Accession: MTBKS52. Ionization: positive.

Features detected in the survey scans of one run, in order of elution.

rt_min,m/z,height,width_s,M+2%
17.55,703.678,3.3e1,7,-
17.55,492.450,3.1e1,6,-
17.55,530.829,2.3e1,13,-
17.56,572.501,4.9e1,3,-
17.56,523.494,4.7e1,5,-
17.56,549.516,4.1e1,3,-
17.56,469.912,3.8e1,7,-
17.56,544.484,3.6e1,7,-
17.56,633.592,5.9e1,4,-
17.56,421.319,5.9e1,4,-
17.56,551.523,5.6e1,5,-
17.56,629.568,5.4e1,8,-
17.56,677.658,4.8e1,3,-
17.56,626.542,4.7e1,3,-
17.56,556.574,4.6e1,7,-
17.56,525.509,3.9e1,3,-
17.56,513.405,2.8e1,4,-
17.56,680.583,2.5e1,4,-
17.57,567.550,6.5e1,3,-
17.57,563.528,5.7e1,7,-
17.57,614.545,5.3e1,4,-
17.57,157.081,5.2e1,27,-
17.57,575.502,5.1e1,5,-
17.57,645.603,5.0e1,5,-
17.57,696.658,4.4e1,3,-
17.57,611.505,3.7e1,5,-
17.57,991.791,2.1e1,4,-
17.57,555.448,2.0e1,5,-
17.58,560.507,5.8e1,6,-
17.58,527.532,3.0e1,4,-
17.58,201.232,2.5e1,3,-
17.59,802.784,5.0e1,3,-
17.59,724.664,3.3e1,5,-
17.59,708.488,2.5e1,4,-
17.59,341.257,2.1e1,4,-
17.60,102.127,5.1e1,3,-
17.60,569.569,4.1e1,5,-
17.60,715.682,2.9e1,4,-
17.60,107.965,2.3e1,10,-
17.60,227.958,1.7e1,4,-
17.61,567.558,5.6e1,2,-
17.61,421.328,4.9e1,7,-
17.61,721.575,4.8e1,8,-
17.61,773.777,2.2e1,7,-
17.62,469.920,4.9e1,4,-
17.62,669.590,4.3e1,4,-
17.62,406.326,4.2e1,10,-
17.62,682.628,4.1e1,6,-
17.62,787.818,3.6e1,5,-
17.62,1450.698,3.0e1,6,-
17.62,1210.694,3.0e1,3,-
17.62,507.467,2.2e1,4,-
17.62,1414.660,1.7e1,6,-
17.63,532.475,3.3e1,5,-
17.63,1081.781,3.2e1,3,-
17.63,719.844,3.2e1,6,-
17.63,506.460,3.1e1,3,-
17.63,454.430,2.3e1,3,-
17.63,294.936,2.0e1,8,-
17.63,713.645,1.8e1,6,-
17.64,734.774,5.7e1,3,-
17.64,938.749,4.6e1,5,-
17.64,720.707,4.0e1,5,-
17.64,447.895,2.9e1,4,-
17.64,855.817,2.8e1,7,-
17.64,1382.713,2.6e1,5,-
17.64,1013.787,2.4e1,8,-
17.65,615.533,5.8e1,5,-
17.65,643.580,5.0e1,7,-
17.65,537.901,3.3e1,10,-
17.65,685.627,2.8e1,3,-
17.65,1217.761,1.8e1,6,-
17.66,1178.759,5.3e1,7,-
17.66,693.679,3.7e1,7,-
17.66,1346.682,2.7e1,6,-
17.66,991.819,2.3e1,7,-
17.66,242.925,2.2e1,6,-
17.66,872.800,1.9e1,4,-
17.67,688.659,5.6e1,6,-
17.67,809.840,4.6e1,8,-
17.67,703.664,3.5e1,4,-
17.67,1074.737,3.0e1,9,-
17.67,431.906,2.5e1,6,-
17.67,1110.773,6.2e1,6,-
17.67,718.701,5.6e1,9,-
17.67,560.499,5.2e1,6,-
17.67,717.677,3.3e1,4,-
17.67,401.927,2.7e1,10,-
17.67,907.821,2.2e1,4,-
17.67,470.467,1.7e1,4,-
17.67,922.779,1.4e1,5,-
17.68,627.551,5.8e1,13,-
17.68,510.500,5.3e1,3,-
17.68,641.548,3.9e1,4,-
17.68,938.763,3.7e1,4,-
17.68,558.501,3.3e1,4,-
17.68,544.470,3.0e1,7,-
17.69,600.537,5.1e1,6,-
17.69,555.552,4.3e1,19,-
17.69,545.469,4.1e1,4,-
17.69,731.680,3.7e1,4,-
17.69,1013.807,2.8e1,5,-
17.69,393.295,2.7e1,10,-
17.69,530.462,2.4e1,7,-
17.69,729.725,2.1e1,4,-
17.70,663.633,5.8e1,4,-
17.70,586.519,5.6e1,3,-
17.70,546.485,5.2e1,17,-
17.70,605.891,5.0e1,9,-
17.70,535.488,4.9e1,8,-
17.70,625.529,3.1e1,12,-
17.71,677.645,5.2e1,6,-
17.71,572.512,4.0e1,5,-
17.71,584.603,3.4e1,3,-
17.72,601.530,6.3e1,8,-
17.72,670.609,6.1e1,6,-
17.72,974.803,5.7e1,4,-
17.72,561.506,5.6e1,5,-
17.72,643.587,5.5e1,8,-
17.72,615.554,5.5e1,5,-
17.72,714.669,4.5e1,9,-
17.72,712.663,4.2e1,10,-
17.72,533.477,3.3e1,8,-
17.72,516.448,2.9e1,6,-
17.72,517.432,2.3e1,6,-
17.72,490.434,2.2e1,9,-
17.72,818.758,1.8e1,5,-
17.72,642.582,6.5e1,7,-
17.72,680.671,6.2e1,4,-
17.72,704.693,6.0e1,7,-
17.72,663.455,2.6e1,6,-
17.72,500.510,2.2e1,5,-
17.72,497.474,2.1e1,3,-
17.73,563.522,6.7e1,7,-
17.73,611.620,6.4e1,4,-
17.73,661.622,6.4e1,13,-
17.73,673.636,5.0e1,3,-
17.73,585.491,3.2e1,7,-
17.73,521.469,3.1e1,5,-
17.73,724.670,3.1e1,5,-
17.73,478.429,2.4e1,4,-
17.73,466.429,1.8e1,3,-
17.74,587.514,5.8e1,13,-
17.74,547.484,4.2e1,14,-
17.74,482.465,2.9e1,14,-
17.75,551.517,6.6e1,7,-
17.75,700.658,5.5e1,8,-
17.75,802.781,4.6e1,4,-
17.75,657.590,4.5e1,5,-
17.75,573.496,4.1e1,6,-
17.75,523.489,3.8e1,5,-
17.75,514.532,3.0e1,3,-
17.75,1042.779,2.7e1,4,-
17.75,454.432,1.4e1,5,-
17.76,692.687,6.7e1,8,-
17.76,663.643,6.6e1,7,-
17.76,629.561,6.3e1,9,-
17.76,520.477,4.9e1,12,-
17.76,572.506,4.9e1,4,-
17.76,506.460,4.3e1,6,-
17.76,525.502,4.2e1,6,-
17.76,498.489,4.1e1,5,-
17.76,422.321,2.5e1,5,-
17.77,560.512,6.2e1,6,-
17.77,661.631,5.8e1,4,-
17.77,510.492,5.0e1,5,-
17.77,569.571,4.5e1,5,-
17.77,494.462,3.6e1,9,-
17.77,756.706,2.6e1,4,-
17.78,645.594,6.8e1,6,-
17.78,157.082,4.9e1,7,-
17.78,698.641,4.6e1,10,-
17.78,701.651,3.2e1,6,-
17.78,597.607,6.0e1,11,-
17.81,107.964,3.6e1,6,-
17.82,109.959,5.0e1,3,-
17.82,313.901,4.9e1,3,-
17.83,137.966,6.1e1,3,-
17.83,420.789,5.0e1,3,-
17.83,108.962,3.0e1,7,-
17.83,165.981,6.1e1,6,-
17.83,465.782,3.9e1,4,-
17.83,403.799,3.2e1,4,-
17.83,360.808,3.2e1,4,-
17.83,518.718,2.7e1,2,-
17.84,358.807,6.7e1,6,-
17.84,169.974,6.7e1,10,-
17.85,163.988,3.2e1,4,-
17.86,239.890,5.2e1,5,-
17.86,316.881,1.7e1,4,-
17.86,130.004,1.2e1,5,-
17.87,239.885,5.9e1,6,-
17.88,274.860,6.8e1,5,-
17.88,254.910,5.5e1,4,-
17.88,314.812,2.4e1,3,-
17.88,511.681,9.1e0,4,-
17.88,174.953,4.6e1,3,-
17.88,133.926,4.6e1,5,-
17.88,291.854,2.3e1,5,-
17.89,146.971,2.0e1,3,-
17.90,320.867,4.9e1,2,-
17.90,300.886,4.4e1,3,-
17.90,129.952,2.3e1,4,-
17.90,109.017,1.8e1,7,-
17.90,289.892,1.4e1,3,-
17.91,112.956,6.4e1,16,-
17.91,420.776,3.5e1,5,-
17.91,129.955,2.1e1,6,-
17.91,508.704,1.9e1,4,-
17.92,246.861,5.5e1,7,-
17.92,287.882,4.8e1,3,-
17.92,408.780,4.5e1,3,-
17.92,262.855,3.8e1,4,-
17.92,110.517,3.3e1,15,-
17.92,127.963,1.9e1,4,-
17.93,171.988,6.3e1,11,-
17.93,304.889,4.4e1,3,-
17.93,300.893,3.9e1,4,-
17.94,232.932,2.6e1,3,-
17.94,171.992,6.5e1,14,-
17.94,414.744,5.4e1,3,-
17.94,127.453,1.8e1,13,-
17.94,153.979,1.7e1,5,-
17.95,136.458,1.5e1,6,-
17.95,148.467,1.4e1,5,-
17.95,468.762,1.4e1,5,-
17.96,194.921,1.9e1,8,-
17.96,103.958,1.4e1,4,-
17.97,305.858,5.4e1,4,-
17.97,145.931,3.9e1,7,-
17.97,455.763,3.3e1,6,-
17.97,332.877,1.7e1,3,-
17.97,654.629,1.3e1,5,-
17.98,310.848,5.7e1,5,-
17.98,236.942,3.7e1,12,-
17.99,338.844,6.0e1,6,-
17.99,210.921,5.9e1,8,-
17.99,386.826,5.0e1,6,-
17.99,309.842,3.2e1,8,-
17.99,136.455,1.8e1,7,-
17.99,562.652,1.3e1,4,-
17.99,358.816,1.0e1,4,-
17.99,185.958,4.4e1,5,-
17.99,246.856,4.4e1,6,-
17.99,249.382,2.7e1,4,-
17.99,133.969,2.7e1,11,-
18.00,306.858,2.1e1,5,-
18.00,173.948,1.8e1,4,-
18.00,134.475,1.7e1,9,-
18.01,235.940,1.3e1,3,-
18.02,410.764,3.0e1,5,-
18.02,144.985,2.6e1,7,-
18.02,131.929,1.9e1,2,-
18.02,195.925,1.4e1,3,-
18.02,191.921,1.1e1,4,-
18.02,232.959,1.0e1,4,-
18.02,431.743,1.0e1,4,-
18.03,275.887,4.1e1,3,-
18.03,607.630,2.1e1,6,-
18.03,125.467,2.1e1,5,-
18.03,363.790,1.9e1,4,-
18.03,466.697,9.1e0,6,-
18.04,490.716,1.8e1,8,-
18.04,457.740,1.6e1,4,-
18.04,426.843,1.3e1,3,-
18.04,109.019,1.2e1,5,-
18.04,176.973,9.1e0,7,-
18.05,293.849,6.0e1,9,-
18.05,165.446,5.2e1,15,-
18.05,338.839,5.1e1,17,-
18.05,249.387,2.3e1,6,-
18.05,203.393,1.1e1,5,-
18.05,127.968,9.1e0,6,-
18.05,185.918,2.3e1,10,-
18.05,555.684,8.5e0,4,-
18.06,386.834,4.3e1,3,-
18.06,301.844,1.6e1,5,-
18.07,336.856,2.3e1,6,-
18.07,288.883,1.5e1,5,-
18.07,524.695,1.1e1,5,-
18.08,112.020,1.9e1,4,-
18.08,146.972,1.9e1,3,-
18.08,166.443,1.2e1,5,-
18.08,345.814,1.1e1,5,-
18.09,457.752,1.5e1,4,-
18.09,137.985,1.3e1,7,-
18.10,156.965,2.4e1,5,-
18.10,126.963,2.0e1,4,-
18.10,195.911,1.4e1,6,-
18.10,455.772,2.0e1,6,-
18.10,304.885,1.9e1,5,-
18.10,309.836,1.7e1,5,-
18.11,293.842,6.0e1,7,-
18.11,115.967,4.7e1,6,-
18.11,223.906,2.1e1,4,-
18.11,256.889,2.1e1,5,-
18.11,276.895,1.9e1,6,-
18.11,136.459,1.2e1,9,-
18.11,186.418,1.1e1,4,-
18.12,144.935,1.7e1,11,-
18.12,248.872,1.0e1,3,-
18.12,104.952,9.1e0,5,-
18.12,503.739,9.1e0,5,-
18.13,142.961,6.7e1,11,-
18.13,287.885,5.4e1,5,-
18.14,139.964,6.6e1,11,-
18.14,410.769,2.4e1,5,-
18.14,100.508,2.2e1,9,-
18.14,112.013,1.6e1,2,-
18.14,108.962,9.1e0,5,-
18.15,275.887,2.9e1,10,-
18.15,149.952,2.3e1,6,-
18.15,135.946,8.1e0,8,-
18.16,408.778,2.9e1,8,-
18.16,386.834,1.7e1,5,-
18.16,413.754,9.0e0,4,-
18.17,145.927,3.4e1,6,-
18.17,351.828,8.1e0,3,-
18.18,117.936,3.3e1,7,-
18.18,185.958,1.1e1,3,-
18.18,247.871,1.0e1,5,-
18.19,318.791,1.3e1,3,-
18.20,409.778,1.0e1,4,-
18.21,159.965,5.7e1,6,-
18.21,455.757,1.1e1,4,-
18.21,100.930,9.1e0,8,-
18.21,369.749,9.1e0,4,-
18.22,218.866,1.0e1,4,-
18.23,145.931,3.9e1,8,-
18.23,115.965,3.2e1,7,-
18.23,140.998,9.1e0,5,-
18.24,293.844,2.9e1,6,-
18.24,195.918,1.5e1,4,-
18.24,291.851,1.4e1,3,-
18.25,154.986,3.8e1,5,-
18.25,143.956,3.7e1,8,-
18.25,126.961,1.7e1,3,-
18.25,144.932,1.3e1,5,-
18.25,206.922,8.1e0,4,-
18.26,139.962,4.6e1,7,-
18.26,303.879,2.4e1,5,-
18.26,210.920,1.8e1,9,-
18.26,191.923,9.1e0,4,-
18.27,246.860,6.3e1,8,-
18.27,410.774,2.1e1,6,-
18.29,184.980,1.8e1,4,-
18.30,171.989,9.2e0,5,-
18.31,414.740,3.0e1,11,-
18.32,105.957,8.1e0,8,-
18.32,193.922,6.0e1,3,-
18.32,142.960,5.0e1,10,-
18.32,135.941,1.0e1,5,-
18.32,157.997,9.1e0,2,-
18.33,304.887,1.5e1,9,-
18.34,139.965,3.9e1,19,-
18.35,100.932,1.2e1,9,-
18.36,140.993,1.1e1,7,-
18.36,144.981,9.1e0,6,-
18.37,117.936,3.0e1,10,-
18.37,131.925,9.1e0,4,-
18.38,241.882,1.7e1,9,-
18.38,110.017,1.1e1,5,-
18.40,246.865,4.4e1,5,-
18.40,145.925,3.0e1,5,-
18.40,154.964,1.9e1,5,-
18.41,149.948,1.5e1,7,-
18.42,118.945,3.0e1,5,-
18.42,145.951,1.8e1,6,-
18.42,156.970,1.3e1,6,-
18.43,287.884,1.9e1,4,-
18.43,107.951,1.5e1,4,-
18.43,338.838,3.2e1,7,-
18.43,114.967,3.1e1,9,-
18.43,234.946,2.5e1,9,-
18.43,236.938,1.0e1,4,-
18.43,103.962,8.1e0,2,-
18.44,146.935,1.1e1,3,-
18.45,276.890,1.3e1,6,-
18.46,276.897,1.3e1,4,-
18.46,158.001,8.1e0,6,-
18.49,186.956,4.4e1,13,-
18.49,153.943,9.9e0,4,-
18.49,135.947,1.9e1,3,-
18.49,310.837,1.5e1,4,-
18.51,143.958,4.1e1,35,-
18.51,112.953,1.6e1,4,-
18.51,275.878,1.5e1,5,-
18.52,235.874,1.1e1,4,-
18.54,142.958,4.3e1,8,-
18.54,107.949,1.5e1,5,-
18.54,100.929,1.2e1,6,-
18.56,128.950,5.6e1,18,-
18.58,408.775,1.7e1,4,-
18.58,276.902,1.2e1,5,-
18.59,114.964,2.2e1,6,-
18.59,131.974,8.6e0,4,-
18.60,135.946,2.1e1,5,-
18.60,263.860,2.1e1,9,-
18.63,234.940,1.3e1,4,-
18.65,135.944,2.7e1,6,-
